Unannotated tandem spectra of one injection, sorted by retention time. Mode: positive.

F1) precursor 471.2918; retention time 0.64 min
130.045 11
133.057 11
147.076 8
164.059 8
178.062 7
205.104 10
223.062 10
240.043 8
244.128 100
343.184 9

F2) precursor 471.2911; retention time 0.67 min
133.072 9
147.073 19
158.017 9
166.123 12
201.125 10
226.119 9
242.102 9
244.128 100
245.129 32
455.816 14

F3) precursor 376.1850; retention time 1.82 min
153.101 20
181.096 24
183.146 20
217.090 17
229.152 59
239.141 34
240.142 17
294.184 28
312.193 100
313.184 27

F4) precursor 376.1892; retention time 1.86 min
125.069 36
136.076 22
153.106 48
181.096 18
217.094 19
229.156 93
233.133 18
239.140 58
294.184 18
312.192 100

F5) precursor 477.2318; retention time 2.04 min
150.055 27
151.063 36
157.097 15
168.066 13
214.051 23
215.141 18
229.154 100
230.153 17
249.087 15
378.133 33

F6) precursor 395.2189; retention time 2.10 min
110.072 91
111.073 9
155.094 48
207.112 9
217.118 45
221.109 9
249.097 33
266.126 100
267.126 17
363.181 11

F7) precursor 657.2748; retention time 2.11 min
197.129 23
212.103 15
213.095 15
215.139 100
230.114 41
314.164 24
316.182 25
325.188 37
343.196 21
444.243 27

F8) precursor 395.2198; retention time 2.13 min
70.066 17
110.072 91
155.093 71
217.118 46
221.107 12
235.121 13
249.098 42
266.127 100
267.129 12
300.148 13

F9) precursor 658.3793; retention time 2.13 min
101.070 11
212.104 14
215.140 100
216.142 13
230.114 30
316.187 20
325.190 34
343.198 15
426.233 18
444.243 32

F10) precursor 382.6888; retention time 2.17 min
84.078 27
120.082 43
167.081 49
173.092 47
178.047 44
195.082 46
213.088 33
217.136 43
226.155 26
244.169 100

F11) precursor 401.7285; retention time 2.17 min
129.105 32
130.055 21
147.079 28
181.137 21
187.104 25
233.132 40
244.130 100
278.123 27
281.198 31
299.205 37

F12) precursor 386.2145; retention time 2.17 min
70.065 23
110.074 24
116.071 22
155.082 34
168.084 23
173.094 66
185.166 24
195.075 26
215.136 100
244.166 40

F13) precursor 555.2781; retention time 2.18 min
147.077 14
183.151 22
184.109 6
197.137 6
211.145 30
212.109 13
227.105 8
229.152 8
244.130 100
310.203 8

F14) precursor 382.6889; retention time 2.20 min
127.089 34
155.084 28
167.082 42
178.045 28
181.103 48
195.082 37
215.139 100
217.135 34
226.154 46
244.166 58

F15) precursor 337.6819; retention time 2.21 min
70.065 23
130.054 50
136.079 24
143.118 80
147.077 100
171.112 21
227.102 40
233.131 62
234.130 29
244.131 87

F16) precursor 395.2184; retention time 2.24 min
70.067 40
110.072 60
136.075 24
155.093 60
183.150 24
211.144 21
217.121 38
248.117 20
249.096 72
266.123 100

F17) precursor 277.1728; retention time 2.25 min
70.064 41
84.047 22
86.097 18
147.079 25
183.150 100
184.151 22
194.125 18
211.145 93
227.098 22
244.126 36

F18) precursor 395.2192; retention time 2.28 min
70.063 58
110.071 100
116.070 29
155.090 51
183.149 67
217.122 33
218.120 31
229.153 58
266.121 80
267.126 28

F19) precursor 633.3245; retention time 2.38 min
101.071 18
120.080 13
209.093 14
217.121 18
233.158 13
244.129 23
245.118 45
314.172 100
341.184 36
415.213 13

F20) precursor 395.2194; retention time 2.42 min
86.094 13
110.073 98
155.093 100
217.118 43
221.105 13
249.100 31
266.125 80
267.126 17
328.144 28
363.177 14

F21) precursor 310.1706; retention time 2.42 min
70.065 43
84.081 14
120.081 57
129.105 35
130.087 33
147.117 47
217.137 51
244.169 100
245.159 25
300.164 23

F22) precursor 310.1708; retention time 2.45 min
70.065 57
84.083 15
120.079 38
130.085 32
147.114 58
153.104 18
217.137 46
226.154 31
244.166 100
300.170 26

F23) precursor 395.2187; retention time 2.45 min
86.100 21
110.071 45
155.091 63
235.111 19
249.099 63
266.126 100
267.127 18
317.171 15
345.168 24
363.170 31

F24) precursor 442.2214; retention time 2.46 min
86.100 17
181.071 19
183.150 100
203.104 18
211.140 40
227.151 15
229.154 47
244.159 18
245.080 13
326.201 45

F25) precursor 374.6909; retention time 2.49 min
70.065 28
147.115 48
167.084 56
185.091 50
211.088 20
217.134 54
226.156 34
233.097 21
244.167 100
245.135 23

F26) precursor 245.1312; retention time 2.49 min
91.054 9
103.054 8
120.081 18
121.083 9
123.118 7
124.075 10
153.068 9
154.075 100
172.113 14
194.180 7

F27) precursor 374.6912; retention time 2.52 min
70.065 21
102.055 14
120.081 24
122.060 16
147.111 22
167.080 100
185.092 20
217.136 20
226.159 24
244.165 93

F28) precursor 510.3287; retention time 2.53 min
125.071 4
171.152 15
199.144 28
213.124 100
214.127 13
229.152 5
245.128 12
254.189 7
267.110 21
303.141 5

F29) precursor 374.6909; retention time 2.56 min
70.067 19
84.079 20
167.082 89
185.094 62
195.069 18
217.134 42
226.160 24
233.087 27
244.164 100
245.158 26

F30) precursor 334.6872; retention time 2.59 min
86.095 32
125.071 17
141.102 26
156.104 34
167.083 33
184.109 22
195.076 16
201.124 100
212.107 27
229.152 20

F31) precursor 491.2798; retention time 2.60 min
116.072 10
120.084 13
136.079 18
217.131 13
227.107 18
229.154 100
235.145 19
245.121 17
263.133 11
344.190 19

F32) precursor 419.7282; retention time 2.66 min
127.086 22
155.080 62
183.150 51
213.087 37
217.133 39
230.116 100
240.168 21
245.138 30
252.134 29
337.222 28

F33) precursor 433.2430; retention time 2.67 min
84.048 26
101.073 22
173.128 37
183.150 24
213.122 60
217.135 28
226.123 100
340.158 57
359.199 26
425.247 29

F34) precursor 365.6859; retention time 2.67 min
70.067 17
120.084 32
147.109 28
167.084 100
209.090 14
215.081 12
217.135 53
226.160 12
244.166 94
245.158 15

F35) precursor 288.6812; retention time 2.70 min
110.072 100
116.071 27
145.050 8
178.134 47
179.148 14
206.133 17
223.154 61
224.158 15
251.150 10
252.158 9

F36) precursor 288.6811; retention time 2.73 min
70.066 10
95.063 14
110.073 100
111.078 8
116.071 31
178.135 61
206.129 7
223.154 46
224.160 14
251.151 26

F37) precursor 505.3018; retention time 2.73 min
70.064 7
86.094 14
136.075 32
183.147 14
229.155 100
231.130 8
239.145 7
249.160 25
412.181 9
467.497 8

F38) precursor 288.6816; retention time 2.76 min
70.065 18
83.062 8
86.095 11
110.072 100
111.076 11
116.070 24
178.132 77
223.154 53
224.159 13
251.151 26

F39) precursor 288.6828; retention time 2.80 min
70.065 11
93.045 6
95.061 6
110.072 100
116.072 16
178.134 42
206.128 5
223.156 47
224.155 7
251.154 14

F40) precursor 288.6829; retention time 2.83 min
70.066 9
110.072 100
116.070 26
138.066 9
178.134 65
179.137 9
206.126 10
223.155 61
224.158 9
251.150 23

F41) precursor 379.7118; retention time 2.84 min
70.066 21
143.116 26
171.115 23
183.111 13
199.110 27
217.133 100
227.104 24
229.117 17
245.130 42
268.172 16

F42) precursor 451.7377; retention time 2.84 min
70.064 12
87.054 15
120.082 100
167.081 20
201.125 12
212.106 18
229.155 30
235.104 14
332.127 37
350.133 19

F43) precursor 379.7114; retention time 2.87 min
118.087 28
120.079 18
143.116 16
199.111 24
200.116 15
217.136 100
227.102 16
229.121 24
245.131 31
268.166 17

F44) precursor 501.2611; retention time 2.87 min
155.081 48
183.153 22
213.085 39
217.135 25
230.113 100
231.122 23
233.126 21
245.130 19
337.225 28
365.220 28

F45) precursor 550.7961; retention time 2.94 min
70.065 11
136.076 15
155.079 19
183.150 25
213.088 16
217.133 17
230.113 100
235.146 12
337.222 29
365.215 11

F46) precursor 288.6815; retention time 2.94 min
70.064 12
83.063 8
95.052 7
110.073 100
116.069 17
178.135 40
206.127 7
223.157 46
229.168 11
251.152 8

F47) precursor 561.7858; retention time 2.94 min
72.081 15
136.074 100
217.134 81
230.116 18
235.147 57
245.128 13
263.141 17
325.674 12
337.223 32
527.285 28

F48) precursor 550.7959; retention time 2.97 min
136.075 23
155.082 30
183.148 22
213.087 19
217.132 28
230.116 100
235.144 22
245.131 16
252.136 16
337.223 45

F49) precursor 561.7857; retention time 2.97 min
70.064 14
136.075 100
171.152 13
213.116 13
217.133 64
230.112 21
235.146 35
337.215 20
502.267 20
527.289 22

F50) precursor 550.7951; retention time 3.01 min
136.078 22
155.083 30
183.150 28
217.135 24
229.156 24
230.115 100
231.115 21
240.172 16
337.225 40
365.217 29

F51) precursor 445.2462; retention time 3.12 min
116.072 22
136.076 100
155.081 47
217.134 63
229.154 59
235.146 59
245.129 40
263.138 22
286.178 25
408.189 22

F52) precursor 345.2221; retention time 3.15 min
86.094 17
110.073 68
116.071 56
166.061 47
178.131 49
223.154 100
224.158 17
234.129 21
251.150 59
252.153 17

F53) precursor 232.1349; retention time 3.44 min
158.061 13
159.068 100
160.079 11
162.055 12
163.061 10
172.076 42
175.064 23
186.090 34
187.093 17
232.138 55

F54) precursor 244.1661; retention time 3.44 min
130.069 14
146.065 13
158.060 12
159.068 68
172.075 10
176.068 14
183.063 15
184.082 13
216.108 11
244.167 100

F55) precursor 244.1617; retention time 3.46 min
159.070 100
160.078 20
162.052 27
172.074 32
175.063 49
176.071 22
183.072 34
184.074 22
185.087 22
212.106 21

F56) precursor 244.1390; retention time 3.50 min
117.056 21
158.061 38
159.070 100
160.063 33
162.058 26
172.076 68
173.082 21
175.063 55
184.080 32
197.082 21

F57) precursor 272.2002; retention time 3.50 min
159.069 52
168.084 11
172.077 27
175.063 15
184.076 25
185.084 27
187.092 14
254.159 9
270.186 16
272.204 100

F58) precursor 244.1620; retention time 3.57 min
147.068 14
159.067 100
160.069 14
172.075 38
174.056 13
175.060 12
184.075 41
185.081 12
186.090 17
242.146 14

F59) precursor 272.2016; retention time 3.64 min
110.067 6
159.066 52
168.081 4
172.079 21
184.076 25
185.081 11
188.064 5
198.090 10
270.187 31
272.202 100

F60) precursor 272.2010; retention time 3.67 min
158.065 9
159.068 64
160.073 17
172.076 50
175.059 14
184.077 54
185.084 27
186.093 11
270.184 60
272.203 100

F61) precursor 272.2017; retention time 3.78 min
159.067 43
160.069 7
172.075 15
173.079 10
184.076 25
185.083 9
186.086 13
198.094 6
270.185 42
272.201 100

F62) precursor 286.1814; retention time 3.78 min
159.070 54
160.074 39
172.073 46
173.079 23
184.076 33
198.093 28
199.096 41
270.186 100
284.203 25
286.181 84

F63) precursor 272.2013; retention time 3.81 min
159.068 36
160.071 6
162.060 6
172.075 18
175.060 6
184.077 18
185.083 14
186.090 6
270.185 35
272.203 100

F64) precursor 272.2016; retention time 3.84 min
130.061 4
159.067 62
172.078 31
173.080 8
183.074 4
184.074 56
185.081 36
186.092 10
270.187 51
272.201 100

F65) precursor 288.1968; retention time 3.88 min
158.059 22
159.068 100
160.074 34
162.054 22
184.074 55
198.089 26
270.184 88
271.189 32
286.176 74
288.199 60

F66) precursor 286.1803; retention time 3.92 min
158.057 36
159.065 56
160.071 32
172.082 26
175.069 24
183.067 28
184.075 71
198.090 46
199.092 43
286.179 100

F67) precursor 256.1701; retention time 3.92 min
158.060 17
159.067 36
162.055 18
172.078 17
175.063 23
183.066 26
184.076 60
198.089 100
199.101 12
212.108 20

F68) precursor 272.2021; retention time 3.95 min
159.069 30
160.072 5
168.080 3
172.077 11
173.076 5
184.076 27
185.082 9
186.092 4
270.186 25
272.200 100

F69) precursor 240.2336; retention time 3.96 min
144.038 10
159.066 82
160.066 12
168.080 33
170.064 11
172.073 28
184.073 100
185.082 40
186.089 13
198.094 16

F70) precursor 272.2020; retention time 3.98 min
159.069 34
160.073 5
172.076 16
173.085 4
184.076 23
185.084 11
186.090 9
198.092 3
270.186 47
272.201 100

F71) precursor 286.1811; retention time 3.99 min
159.071 44
160.075 41
162.050 24
172.080 36
175.063 28
183.072 24
184.076 30
185.081 21
198.092 33
286.180 100

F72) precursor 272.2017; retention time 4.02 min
159.070 58
160.072 7
168.083 7
172.075 23
173.081 7
184.077 26
185.082 13
186.087 7
270.186 36
272.202 100

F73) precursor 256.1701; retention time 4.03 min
144.084 12
147.073 17
159.067 100
172.076 20
175.062 19
184.076 31
185.084 13
186.058 52
188.069 14
256.166 24

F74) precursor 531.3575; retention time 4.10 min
211.145 8
260.167 39
261.175 15
270.189 60
271.188 24
272.202 100
273.212 24
274.181 7
382.269 14
396.253 7

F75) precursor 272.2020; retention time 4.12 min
159.069 36
160.071 6
172.076 16
173.083 4
184.076 27
185.083 14
186.088 5
198.091 6
270.187 37
272.203 100

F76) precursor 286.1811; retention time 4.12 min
146.058 16
156.075 20
159.069 72
172.076 24
175.059 23
183.065 21
184.072 44
185.080 20
198.091 58
286.179 100

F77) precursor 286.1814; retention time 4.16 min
146.060 16
159.068 75
160.073 18
162.058 21
172.075 43
175.062 28
184.076 48
185.081 16
198.092 52
286.179 100

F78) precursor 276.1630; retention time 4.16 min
158.059 12
159.068 35
172.073 13
175.065 40
176.069 16
186.094 9
188.070 9
273.204 32
274.182 100
276.162 15

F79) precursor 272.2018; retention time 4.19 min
159.068 42
160.073 4
172.076 18
173.080 6
175.063 3
184.075 25
185.082 9
186.091 6
270.186 37
272.202 100

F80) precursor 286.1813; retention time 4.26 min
158.061 14
159.067 71
162.057 21
175.064 25
183.071 12
184.075 38
186.089 23
198.092 44
199.092 12
286.181 100

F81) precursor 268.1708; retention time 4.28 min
159.068 45
160.074 5
168.081 11
172.076 25
173.085 3
184.077 100
185.084 36
186.090 11
198.088 14
199.092 5

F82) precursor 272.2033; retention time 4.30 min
159.068 40
160.072 5
168.080 4
172.076 26
173.081 5
184.077 26
185.083 12
186.089 7
270.187 38
272.202 100

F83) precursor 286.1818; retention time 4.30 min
158.059 26
159.069 83
162.055 28
172.077 56
175.063 48
184.075 33
186.087 20
198.091 95
212.107 20
286.181 100

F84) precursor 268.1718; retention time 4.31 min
158.059 5
159.070 43
160.072 4
168.083 17
172.076 19
173.082 4
184.076 100
185.083 41
186.091 11
198.092 9

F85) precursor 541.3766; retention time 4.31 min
214.119 3
214.791 3
248.922 3
270.188 68
271.188 11
272.203 100
273.206 9
282.143 2
286.173 5
381.198 3

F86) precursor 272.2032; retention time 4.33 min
159.069 42
160.073 4
168.080 3
172.076 20
173.081 4
184.076 25
185.082 11
186.090 5
270.186 30
272.202 100

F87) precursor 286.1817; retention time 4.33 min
158.061 19
159.069 93
160.072 18
162.056 33
172.076 27
175.063 34
183.068 15
184.076 43
198.092 57
286.181 100

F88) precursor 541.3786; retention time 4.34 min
185.087 3
270.186 100
270.842 2
271.194 26
272.201 93
273.205 10
274.182 5
286.180 3
317.911 2
507.486 2

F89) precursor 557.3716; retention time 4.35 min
202.102 7
270.186 43
272.201 77
273.206 19
285.214 8
286.180 100
287.181 18
288.201 26
298.218 17
502.359 8

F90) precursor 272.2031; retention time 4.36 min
159.070 49
160.072 7
172.077 24
173.083 4
184.077 24
185.083 13
186.090 6
198.092 4
270.188 36
272.203 100

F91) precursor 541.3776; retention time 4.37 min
152.112 2
270.186 100
271.189 23
272.200 68
273.207 9
274.176 3
286.189 2
424.488 2

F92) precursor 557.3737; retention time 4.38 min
270.185 100
271.184 20
272.204 76
273.198 13
284.207 9
286.180 44
287.183 9
287.274 9
288.199 36
289.198 9

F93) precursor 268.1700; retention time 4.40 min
130.067 2
158.059 2
159.068 35
168.080 13
172.076 23
173.080 4
184.076 100
185.084 45
186.091 10
198.091 11

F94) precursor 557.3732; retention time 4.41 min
270.187 100
271.183 17
272.201 100
273.202 18
274.195 7
286.179 44
287.188 10
288.196 35
289.197 12
298.223 6

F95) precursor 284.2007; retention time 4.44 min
146.061 16
159.066 38
160.075 27
162.054 16
172.074 30
175.065 22
184.077 44
186.065 29
188.070 17
198.092 100

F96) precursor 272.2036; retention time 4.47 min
159.069 42
160.071 5
172.076 20
175.062 4
184.076 20
185.083 12
186.089 5
198.091 3
270.187 30
272.203 100

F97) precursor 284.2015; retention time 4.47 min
158.059 46
159.067 71
172.078 39
175.064 32
183.069 32
184.076 74
185.082 33
186.062 31
198.092 100
284.203 50

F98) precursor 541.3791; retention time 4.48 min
185.085 4
270.187 84
271.193 14
272.202 100
273.204 10
286.176 3
395.479 2

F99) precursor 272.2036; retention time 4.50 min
159.069 43
160.072 5
168.082 4
172.077 20
173.082 5
184.077 23
185.083 12
186.089 5
270.188 32
272.203 100

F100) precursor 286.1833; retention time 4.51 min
158.060 13
159.069 65
162.056 22
172.076 20
175.062 22
183.069 13
184.076 38
186.085 11
198.092 47
286.182 100

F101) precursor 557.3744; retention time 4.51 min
270.185 67
271.192 22
272.201 100
273.202 18
284.207 11
285.204 8
286.180 80
287.182 13
288.196 36
289.200 10

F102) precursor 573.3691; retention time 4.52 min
159.071 4
212.109 5
270.185 5
284.208 9
286.181 100
287.187 16
288.198 33
289.203 10
298.217 8
299.223 6

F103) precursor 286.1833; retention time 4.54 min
158.060 14
159.068 100
162.054 19
172.075 43
175.063 31
184.076 37
186.080 13
198.091 48
284.201 34
286.182 79

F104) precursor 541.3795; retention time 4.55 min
185.085 2
270.187 100
271.189 21
272.202 54
273.203 8

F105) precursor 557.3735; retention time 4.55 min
270.186 100
271.189 22
272.201 90
273.206 6
284.202 30
285.204 15
286.180 37
287.185 6
288.194 35
289.205 4

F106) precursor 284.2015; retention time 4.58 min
159.069 70
162.057 43
172.075 61
175.064 75
176.068 36
184.075 62
185.083 29
186.056 100
198.094 80
284.203 72

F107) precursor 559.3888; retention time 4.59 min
159.071 4
172.074 3
270.184 12
271.195 3
272.201 100
273.208 33
274.196 4
286.184 8
288.197 50
300.185 3

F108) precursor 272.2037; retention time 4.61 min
159.069 35
160.073 5
172.077 19
173.083 5
175.064 3
184.076 15
185.082 6
186.089 4
270.187 14
272.203 100

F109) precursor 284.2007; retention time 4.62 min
146.058 34
159.068 71
172.075 27
175.062 90
184.074 37
185.084 22
186.056 100
188.073 29
198.094 27
284.202 59

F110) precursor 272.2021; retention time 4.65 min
159.070 32
160.071 3
172.075 16
175.062 12
184.077 17
185.085 7
186.084 4
188.073 3
270.187 24
272.201 100

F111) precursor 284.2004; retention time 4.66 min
158.059 26
159.069 100
162.056 35
172.078 29
175.063 99
176.067 27
184.076 45
186.058 88
188.071 43
284.201 56

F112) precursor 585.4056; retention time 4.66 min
159.065 4
162.079 3
270.184 3
288.197 74
289.198 25
296.199 15
297.203 7
298.216 100
299.225 15
300.220 5

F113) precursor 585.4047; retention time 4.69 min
186.094 3
272.200 5
286.188 4
288.196 50
289.203 5
296.203 11
297.210 4
298.216 100
299.219 25
314.216 3

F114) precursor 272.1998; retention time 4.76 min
146.060 9
159.069 52
168.084 12
172.079 22
173.078 12
175.062 16
184.072 18
186.058 11
270.185 47
272.200 100

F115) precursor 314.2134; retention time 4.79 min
158.058 22
159.068 62
162.054 18
172.075 51
175.061 22
184.074 69
185.082 21
188.071 22
312.196 16
314.211 100

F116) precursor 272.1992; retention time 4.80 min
159.068 30
160.075 12
172.079 15
175.063 17
184.075 27
185.084 15
186.062 20
198.098 10
270.190 17
272.199 100

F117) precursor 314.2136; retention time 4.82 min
158.062 10
159.068 60
160.073 13
162.056 11
172.076 33
173.082 10
175.061 27
184.076 32
188.069 12
314.212 100

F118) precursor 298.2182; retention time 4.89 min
159.070 46
172.076 41
173.081 10
184.076 17
185.084 8
187.095 6
198.094 6
210.091 9
296.201 8
298.217 100

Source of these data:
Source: Pseudomonas aeruginosa
Acquired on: microTOF LC
Genotype: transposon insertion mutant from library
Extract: ethyl acetate/methanol
Strain: PA14
Title: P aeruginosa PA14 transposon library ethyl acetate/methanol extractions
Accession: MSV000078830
